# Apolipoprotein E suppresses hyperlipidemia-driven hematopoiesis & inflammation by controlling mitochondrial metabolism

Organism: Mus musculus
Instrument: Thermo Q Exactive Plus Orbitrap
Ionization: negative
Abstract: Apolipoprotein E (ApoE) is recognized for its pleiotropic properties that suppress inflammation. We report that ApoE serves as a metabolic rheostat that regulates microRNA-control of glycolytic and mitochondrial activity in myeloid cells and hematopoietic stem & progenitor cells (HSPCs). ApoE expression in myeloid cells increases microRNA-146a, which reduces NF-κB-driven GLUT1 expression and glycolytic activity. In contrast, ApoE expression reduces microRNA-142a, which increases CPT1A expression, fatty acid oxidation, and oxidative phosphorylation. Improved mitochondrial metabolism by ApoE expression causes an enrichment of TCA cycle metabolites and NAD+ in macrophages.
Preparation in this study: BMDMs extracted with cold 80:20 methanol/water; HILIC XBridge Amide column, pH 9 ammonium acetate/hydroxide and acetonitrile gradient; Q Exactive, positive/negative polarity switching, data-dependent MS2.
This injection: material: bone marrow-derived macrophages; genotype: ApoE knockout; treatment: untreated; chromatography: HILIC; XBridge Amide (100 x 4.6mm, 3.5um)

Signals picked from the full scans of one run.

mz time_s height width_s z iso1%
592.7326 754 6.4e4 7 - -
276.9402 754 5.8e4 17 - -
426.8804 754 5.5e4 10 - -
276.9316 754 5.2e4 26 - -
195.4937 754 4.7e4 9 - -
458.8036 754 4.4e4 7 - -
197.9224 754 4.3e4 9 - -
254.8942 755 2.4e5 9 - -
195.0001 755 1.6e5 9 - -
198.9189 755 1.3e5 10 - -
259.8393 755 1.2e5 9 - -
195.2106 755 1.2e5 9 - -
194.6429 755 1.1e5 7 - -
254.9495 755 1.1e5 12 - -
260.9660 755 1.0e5 17 - -
408.8698 755 9.8e4 10 - -
300.0493 755 7.7e4 30 - -
194.9448 755 7.4e4 9 - -
240.8870 755 7.3e4 12 - -
61.0203 755 5.4e4 31 - -
194.9367 757 3.2e5 14 - -
196.8855 757 3.2e5 12 - -
405.9638 757 9.9e4 7 - -
96.9957 757 7.7e4 12 - -
251.8675 757 7.6e4 10 - -
97.0293 757 5.5e4 9 - -
289.9854 759 1.4e5 9 - -
168.0431 759 7.5e4 17 - -
449.9275 759 7.0e4 7 - -
307.9961 761 8.5e5 9 - -
191.0199 761 8.2e5 7 - -
217.0353 761 5.8e5 19 - -
149.0092 761 5.3e5 7 - -
329.9782 761 4.9e5 9 - -
247.0459 761 3.5e5 9 - -
288.0058 761 3.0e5 9 - -
135.8948 761 3.0e5 19 - -
233.0303 761 2.7e5 7 - -
118.9987 761 2.7e5 10 - -
269.0336 761 2.7e5 7 - -
245.0303 761 1.9e5 7 - -
351.9603 761 1.8e5 8 - -
235.0459 761 1.8e5 7 - -
277.0566 761 1.3e5 7 - -
261.0616 761 1.2e5 7 - -
138.9707 761 1.1e5 7 - -
367.9343 761 9.0e4 7 - -
122.0248 761 8.1e4 139 - -
345.9522 761 7.4e4 7 - -
111.0087 761 5.0e4 19 - -
198.9085 761 4.4e4 7 - -
129.0195 762 1.0e6 7 - -
175.0173 762 8.7e5 7 - -
192.0181 762 7.8e5 10 - -
145.0507 762 6.0e5 7 - -
219.0511 762 5.9e5 8 - -
175.0312 762 5.4e5 8 - -
233.0666 762 5.1e5 7 - -
173.0093 762 5.0e5 7 - -
163.0250 762 4.9e5 8 - -
231.0510 762 4.3e5 8 - -
171.0301 762 3.4e5 7 - -
115.0037 762 3.2e5 10 - -
231.0146 762 2.9e5 5 - -
120.9810 762 2.7e5 10 - -
421.0647 762 2.6e5 8 - -
445.0534 762 2.3e5 10 - -
174.9615 762 2.0e5 7 - -
158.9392 762 1.9e5 50 - -
190.0181 762 1.7e5 8 - -
177.0405 762 1.5e5 10 - -
113.0245 762 1.5e5 10 - -
249.0615 762 1.4e5 8 - -
329.9880 762 1.3e5 10 - -
443.0465 762 1.2e5 8 - -
211.0257 762 1.2e5 8 - -
175.5034 762 1.1e5 7 - -
87.0454 762 9.6e4 10 - -
245.0670 762 9.1e4 9 - -
437.1418 762 8.0e4 10 - -
139.0402 762 7.2e4 7 - -
159.0300 762 5.3e4 16 - -
306.0766 762 3.9e4 55 - -
147.0300 764 8.8e5 10 - -
203.0562 764 5.0e5 7 - -
209.0093 764 4.4e5 9 1 13
247.9844 764 2.8e5 8 - -
314.0137 764 2.7e5 10 - -
189.0500 764 2.1e5 7 - -
127.0402 764 1.9e5 8 - -
395.1311 764 1.5e5 10 - -
103.0037 764 1.3e5 15 - -
173.0457 764 8.7e4 15 - -
396.0173 764 6.5e4 7 - -
327.9984 764 5.8e4 7 - -
267.9870 764 5.5e4 7 - -
343.9727 764 5.3e4 7 - -
266.0884 764 4.1e4 19 - -
116.9286 766 7.4e5 318 - -
154.0623 766 1.5e5 36 - -
140.9986 766 7.6e4 15 - -
154.9950 766 7.5e4 14 - -
158.9942 766 6.1e4 8 - -
104.0353 766 4.1e4 101 - -
446.1907 766 3.9e4 10 - -
69.0095 767 6.3e5 123 - -
565.0494 767 4.1e5 12 1 19
98.9718 767 8.9e4 89 - -
140.6727 767 7.3e4 38 - -
587.0309 767 6.9e4 12 - -
60.0195 769 4.4e4 10 - -
224.0235 771 1.2e5 47 - -
236.0305 771 1.2e5 19 - -
158.9943 771 4.7e4 16 - -
170.0460 771 3.8e4 19 - -
329.0307 773 2.1e5 10 - -
322.0448 773 1.6e5 14 - -
164.0117 773 9.9e4 7 - -
289.0679 773 9.2e4 10 - -
313.0524 773 8.2e4 16 - -
217.0299 773 4.4e4 21 - -
361.0551 773 4.3e4 23 - -
351.0127 773 4.0e4 9 - -
89.0275 773 4.0e4 33 - -
132.9530 774 3.9e5 21 - -
305.0232 774 3.3e5 35 1 11
217.0484 774 4.6e4 92 - -
140.2403 774 3.4e4 12 - -
293.0286 776 2.7e5 19 1 10
134.9502 776 1.2e5 29 - -
190.9704 776 9.8e4 31 - -
192.9675 776 7.7e4 22 - -
140.8445 776 6.5e4 21 - -
141.7997 776 3.3e4 9 - -
236.9528 778 2.0e5 56 - -
212.9273 778 1.6e5 22 - -
299.0065 778 1.3e5 99 - -
178.9728 778 1.1e5 68 - -
140.9561 778 1.1e5 17 - -
141.3633 778 1.0e5 26 - -
124.9994 778 7.6e4 57 - -
128.0102 778 6.1e4 178 - -
181.0094 778 4.4e4 29 - -
236.0235 778 4.0e4 7 - -
176.9977 778 3.8e4 22 - -
801.8379 778 3.7e4 9 2 95
242.0343 778 3.4e4 35 - -
141.0112 779 4.2e5 29 - -
239.0166 779 2.7e5 17 - -
238.9939 779 2.2e5 99 - -
141.0620 779 1.7e5 14 - -
92.9280 779 1.7e5 50 - -
215.0329 779 1.4e5 59 - -
94.9251 779 1.2e5 89 - -
320.9969 779 1.0e5 52 - -
119.9469 779 9.9e4 61 - -
125.9002 779 9.0e4 12 - -
387.0265 779 7.5e4 29 - -
304.0264 779 3.5e4 28 - -
65.0145 781 1.0e6 21 - -
116.9725 781 9.8e5 115 1 2
260.9983 781 4.2e4 10 - -
176.9493 783 6.9e4 24 - -
169.8775 783 4.2e4 63 - -
233.0305 783 4.1e4 9 - -
78.9593 785 5.8e5 7 - -
362.0512 785 4.3e4 16 - -
131.0350 786 4.9e5 14 1 7
629.1381 786 7.8e4 9 - -
141.3634 786 7.5e4 19 - -
341.9741 786 4.2e4 21 - -
298.0011 786 3.4e4 26 - -
191.0199 788 1.4e5 12 - -
119.0309 788 7.5e4 85 - -
295.9665 788 6.0e4 14 - -
140.1843 788 4.4e4 23 - -
139.8386 788 4.0e4 10 - -
140.0565 788 3.9e4 22 - -
170.0457 788 3.5e4 16 - -
78.9593 790 1.0e6 16 - -
426.0225 790 3.1e5 23 1 10
161.0093 790 2.0e5 28 - -
304.0180 790 1.9e5 21 - -
303.0130 790 1.6e5 12 - -
588.0764 790 8.5e4 10 - -
319.9922 790 7.9e4 24 - -
166.9753 790 5.3e4 9 - -
175.9885 790 4.4e4 17 - -
199.9677 790 4.4e4 14 - -
400.9899 790 4.0e4 7 - -
318.9870 790 3.8e4 14 - -
217.9891 792 3.7e5 19 - -
281.0310 792 2.8e5 10 - -
237.9888 792 2.5e5 21 - -
146.0458 792 1.9e5 14 - -
197.9705 792 1.5e5 22 - -
140.9718 792 1.4e5 23 - -
142.0164 792 1.3e5 14 - -
140.0059 792 1.2e5 10 - -
140.0178 792 1.1e5 17 3 23
140.0173 792 9.9e4 14 - -
141.0376 792 6.6e4 45 - -
385.0163 792 6.0e4 10 - -
242.0251 792 5.6e4 23 - -
326.0002 792 5.3e4 22 - -
139.9669 792 5.3e4 10 - -
448.0043 792 4.8e4 21 - -
148.0336 792 3.7e4 16 - -
143.9915 792 3.5e4 78 - -
103.0036 793 1.1e5 23 - -
140.0064 793 1.0e5 21 - -
190.0358 793 9.5e4 10 - -
125.9003 793 9.4e4 33 - -
140.9571 793 8.0e4 16 - -
249.0617 793 5.7e4 9 - -
213.9443 793 3.8e4 26 - -
205.0354 795 6.5e5 14 1 8
141.0115 795 3.9e5 33 - -
289.0330 795 6.8e4 14 - -
161.0456 797 5.8e5 21 1 7
143.0348 797 1.6e5 30 - -
60.0198 797 4.2e4 12 - -
99.0451 797 3.8e4 17 - -
335.1575 799 8.2e4 40 - -
275.0884 800 5.1e4 12 - -
259.0223 802 1.4e5 19 - -
158.9111 802 9.6e4 14 - -
158.9945 802 4.6e4 31 - -
146.9659 802 3.9e4 87 - -
121.9441 804 4.3e4 58 - -
130.0413 804 3.4e4 50 - -
184.9856 805 5.6e4 26 - -
196.0129 805 4.9e4 10 - -
338.0666 805 4.3e4 7 - -
154.0372 805 3.5e4 127 - -
254.9612 807 7.0e4 129 - -
217.1193 807 6.7e4 12 - -
201.1357 807 4.3e4 21 - -
261.0728 809 1.5e5 12 - -
210.9918 809 9.7e4 10 - -
319.0440 809 3.5e4 18 - -
140.9721 811 1.2e5 32 - -
119.0253 811 4.9e4 180 - -
235.0459 811 4.7e4 28 - -
144.0456 811 3.4e4 134 - -
140.9706 813 1.1e5 11 - -
302.0647 814 6.0e5 18 1 12
158.9107 814 9.5e4 40 - -
273.0102 814 7.1e4 16 - -
384.0678 814 5.6e4 12 - -
231.0493 814 5.0e4 9 - -
247.0572 816 2.4e5 12 - -
111.0088 816 8.5e4 30 - -
213.0018 816 7.5e4 19 - -
306.9607 816 4.1e4 18 - -
274.1408 818 3.9e5 14 1 12
141.0120 818 2.9e5 37 - -
229.0467 818 5.8e4 11 - -
296.1227 818 5.6e4 12 - -
158.9947 818 4.7e4 46 - -
269.0392 818 3.7e4 11 - -
141.1913 820 1.4e5 9 - -
125.9001 820 7.5e4 14 - -
140.8446 820 5.6e4 9 - -
273.0226 820 3.8e4 23 - -
158.9115 821 9.8e4 42 - -
140.9570 821 6.4e4 32 - -
293.1354 821 4.9e4 16 - -
65.0145 823 9.7e5 18 - -
307.1512 823 1.5e5 38 1 12
402.9956 823 4.7e4 25 - -
132.9544 825 1.4e5 44 - -
141.0379 825 5.8e4 12 - -
259.0224 827 3.0e5 14 - -
304.5530 828 1.1e5 11 2 24
610.1167 828 6.4e4 9 - -
577.2355 828 5.9e4 9 - -
866.3616 828 5.6e4 11 2 72
196.9762 830 4.9e5 9 - -
218.9582 830 4.4e4 9 - -
218.0354 834 7.4e4 21 - -
340.0575 834 3.6e4 16 - -
168.0432 835 7.4e5 19 1 6
141.0618 835 1.1e5 53 - -
324.0832 835 8.5e4 21 - -
140.9731 835 8.4e4 18 - -
60.0198 835 4.3e4 12 - -
604.0708 837 4.1e4 9 - -
125.9002 839 9.8e4 24 - -
167.0383 839 3.5e4 39 - -
156.9842 844 4.6e4 208 - -
141.0114 846 2.7e5 47 - -
119.0307 846 7.1e4 265 - -
141.0790 846 5.8e4 19 - -
76.9702 846 4.2e4 99 - -
176.8435 846 3.5e4 111 - -
141.0246 848 9.1e4 126 - -
141.0121 849 2.8e5 59 - -
119.0315 849 8.4e4 142 - -
141.0638 849 6.0e4 16 - -
261.0615 851 8.0e4 12 - -
447.0630 856 2.9e5 10 1 14
463.0374 856 1.2e5 12 - -
469.0450 856 7.4e4 12 - -
485.0188 856 5.5e4 10 - -
289.0101 856 5.5e4 9 - -
579.0293 856 5.0e4 7 - -
395.5495 858 5.3e4 14 - -
300.0008 858 3.6e4 7 - -
60.0198 865 4.9e4 14 - -
158.9115 867 9.3e4 14 - -
125.9001 867 7.9e4 19 - -
141.3635 867 5.3e4 52 - -
295.0103 867 4.2e4 9 - -
140.9983 869 4.2e4 23 - -
141.0261 870 5.1e4 30 - -
311.9017 870 3.7e4 42 - -
158.9107 872 9.5e4 34 - -
187.1202 872 5.1e4 21 - -
587.1351 872 4.3e4 12 - -
89.0273 872 3.6e4 17 - -
543.9442 875 7.6e4 21 - -
233.0302 875 5.1e4 17 - -
527.9705 879 1.7e5 21 - -
173.0954 879 6.6e4 17 - -
587.9804 879 6.5e4 21 - -
311.4694 879 5.3e4 17 - -
301.4749 879 4.9e4 14 - -
304.1882 879 4.1e4 14 - -
426.0227 881 2.2e5 21 - -
263.4753 881 1.6e5 17 2 33
293.4859 881 1.4e5 19 2 30
252.4907 881 1.3e5 19 - -
742.0723 881 9.8e4 9 - -
173.1107 881 6.2e4 15 - -
258.1823 881 5.9e4 15 - -
314.9811 881 4.0e4 66 - -
271.0814 882 1.9e5 19 - -
209.0812 882 1.7e5 20 - -
347.2165 882 5.5e4 17 - -
255.1076 884 4.4e5 21 1 10
174.1020 884 1.2e5 22 - -
211.0782 884 4.9e4 21 - -
318.5121 884 4.7e4 9 - -
337.1110 884 4.3e4 21 - -
231.0630 886 7.9e4 19 - -
156.0779 886 7.5e4 21 - -
141.0360 886 4.7e4 17 - -
173.1123 888 8.1e4 20 - -
173.0983 889 5.8e4 19 - -
108.9020 889 4.5e4 10 - -
140.9978 889 3.8e4 32 - -
144.0315 889 3.7e4 34 - -
130.0411 889 3.6e4 34 - -
141.0118 891 1.7e5 62 - -
156.9856 891 3.9e4 36 - -
175.1087 891 3.6e4 15 - -
145.0910 893 5.0e4 25 - -
267.0146 894 3.1e5 12 1 11
125.9003 896 7.9e4 32 - -
442.1421 896 5.6e4 20 - -
469.1421 896 4.3e4 41 - -
165.0407 896 3.7e4 32 - -
649.1036 898 2.2e5 10 1 29
163.0250 898 1.4e5 15 - -
319.0638 898 1.4e5 20 - -
67.9078 898 1.3e5 7 - -
316.0604 898 1.2e5 8 2 34
655.1117 898 8.6e4 8 - -
186.0773 898 8.6e4 22 - -
205.0356 898 6.9e4 12 - -
671.0850 898 6.9e4 12 - -
67.9068 898 6.5e4 7 - -
324.0425 898 5.9e4 8 - -
309.1038 898 5.2e4 31 - -
145.1455 898 4.9e4 20 - -
327.0506 898 4.4e4 12 - -
398.1243 898 3.7e4 62 - -
267.0542 898 3.6e4 53 - -
241.0863 899 4.5e5 19 - -
633.1299 899 4.1e5 12 1 26
306.0668 899 3.8e5 10 2 24
243.0753 899 2.4e5 25 1 9
283.1333 899 7.6e4 19 - -
333.0288 899 6.3e4 10 - -
195.0510 899 3.4e4 32 - -
227.1014 901 5.1e5 27 1 9
145.0925 901 1.2e5 22 - -
145.1031 901 1.2e5 13 - -
146.0956 901 1.1e5 20 - -
135.0300 901 6.4e4 48 - -
373.1020 901 5.6e4 46 - -
145.1060 901 4.6e4 20 - -
159.1140 903 8.7e4 27 - -
125.9002 903 7.2e4 36 - -
141.0263 903 4.5e4 44 - -
388.5418 903 4.4e4 8 - -
145.2803 903 4.1e4 31 - -
318.8585 903 3.6e4 10 - -
145.0937 904 1.0e5 15 - -
